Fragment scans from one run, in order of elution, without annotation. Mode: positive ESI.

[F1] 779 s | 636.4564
283.2657 1
287.1989 1
311.2972 1
569.4553 1
633.4571 1
636.4566 100

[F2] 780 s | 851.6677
123.0437 1
636.4581 2
672.4636 1
680.9910 2
848.2409 2
848.5775 2
849.0806 3
849.4986 1
849.5907 3
851.6666 100

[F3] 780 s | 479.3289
124.9395 20
311.1393 26
312.1391 4
476.4306 43
477.4362 22
479.3290 100

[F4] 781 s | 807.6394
636.4568 3
636.9529 2
637.4481 1
658.4683 1
658.9682 2
659.4760 1
744.5520 1
745.5563 1
751.5342 1
787.8565 1
789.2250 1
803.5590 2
803.8851 6
804.0583 1
804.2189 3
804.5588 6
804.8682 1
805.0513 1
805.5654 2
805.6281 1
806.0547 1
807.6404 100

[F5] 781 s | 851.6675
509.2501 1
636.4519 1
636.9434 1
658.4555 1
781.6268 1
808.5576 1
847.9173 1
848.5778 2
849.0770 2
849.5702 1
849.6295 2
850.0829 1
851.6683 100

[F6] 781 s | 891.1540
81.0344 8
115.1137 37
117.0944 9
173.1548 100
174.1572 15
175.1620 8
185.1364 15
214.1592 12
231.1972 34
233.1775 9
243.1758 7
311.2245 15
369.2651 8
371.2431 8
429.2828 11
487.3205 8
636.4486 14
636.9415 7
637.4539 10
853.5767 7
856.0709 7
888.6068 13

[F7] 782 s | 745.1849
311.3014 2
636.4521 3
636.9510 3
637.4522 2
658.4639 2
679.4699 1
680.4822 2
680.9932 2
720.1624 2
720.4892 3
725.1835 1
725.5032 9
725.8380 10
726.1662 8
726.4999 2
742.4462 2
742.5234 5
743.0209 7
743.4503 2
743.5051 3
743.6060 2
745.1841 100

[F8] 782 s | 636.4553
283.2632 1
311.2979 1
569.4557 1
633.4531 1
634.4567 1
636.4550 100

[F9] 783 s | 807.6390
146.9821 1
636.4570 1
636.9505 1
643.5244 1
658.4636 1
659.4667 1
683.5220 1
726.1579 1
803.5427 1
803.8857 2
804.0482 1
804.2189 1
804.4885 2
804.5541 2
804.9036 1
805.0686 1
805.4838 1
805.5485 1
805.9804 1
806.0652 1
807.6387 100

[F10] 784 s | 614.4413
217.1068 1
283.2644 1
479.3284 2
614.4403 100

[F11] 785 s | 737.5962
117.0917 1
636.4492 1
636.9535 1
735.4869 1
737.5953 100

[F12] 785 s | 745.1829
117.0929 2
463.2209 1
614.9380 2
620.4341 2
636.4510 2
636.9482 1
658.4721 1
676.4637 1
677.4597 1
720.4927 1
725.5028 2
725.8333 3
726.1696 2
726.8386 1
741.4911 1
741.6087 2
742.4235 1
742.5251 3
742.5832 1
743.0200 3
743.4995 3
745.1828 100

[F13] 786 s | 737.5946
175.1326 1
735.4877 1
737.5944 100

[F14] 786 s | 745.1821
131.0709 1
184.0718 1
502.2648 2
605.5704 1
614.4393 1
614.9392 1
620.4442 1
725.5026 2
725.8314 2
726.1743 1
726.4949 1
741.5461 1
741.6119 2
742.0149 1
742.4537 2
742.5161 3
743.0253 3
743.4415 1
743.5067 2
743.5624 1
743.6147 1
745.1804 100

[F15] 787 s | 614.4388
283.2616 1
311.2961 1
479.3250 1
614.4380 100

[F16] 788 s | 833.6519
146.9821 1
164.0097 2
184.0735 8
185.0799 1
361.2768 2
486.2625 1
572.5040 1
653.5529 1
708.4578 2
710.4514 1
747.4953 3
771.4717 1
777.5541 1
789.4993 2
830.4919 3
830.5595 2
830.6078 2
830.8365 1
831.5207 3
831.6878 1
832.0649 2
833.6510 100

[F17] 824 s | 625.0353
331.9534 1
393.9709 2
413.9771 2
415.9728 2
455.9875 2
475.9944 2
477.9897 4
540.0066 11
541.0094 1
558.0177 4
622.0289 100
623.0313 17

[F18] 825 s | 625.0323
331.9533 1
393.9712 2
413.9769 2
415.9730 2
455.9866 2
475.9935 2
477.9905 4
540.0064 11
541.0092 1
558.0161 4
622.0286 100
623.0319 16

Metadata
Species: Homo sapiens
Acquired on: maXis
Preparation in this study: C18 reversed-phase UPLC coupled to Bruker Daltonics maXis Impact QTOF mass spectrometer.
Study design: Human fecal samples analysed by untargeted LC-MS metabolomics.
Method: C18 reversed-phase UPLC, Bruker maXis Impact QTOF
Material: feces
Data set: ONR - Human- QTOF
Repository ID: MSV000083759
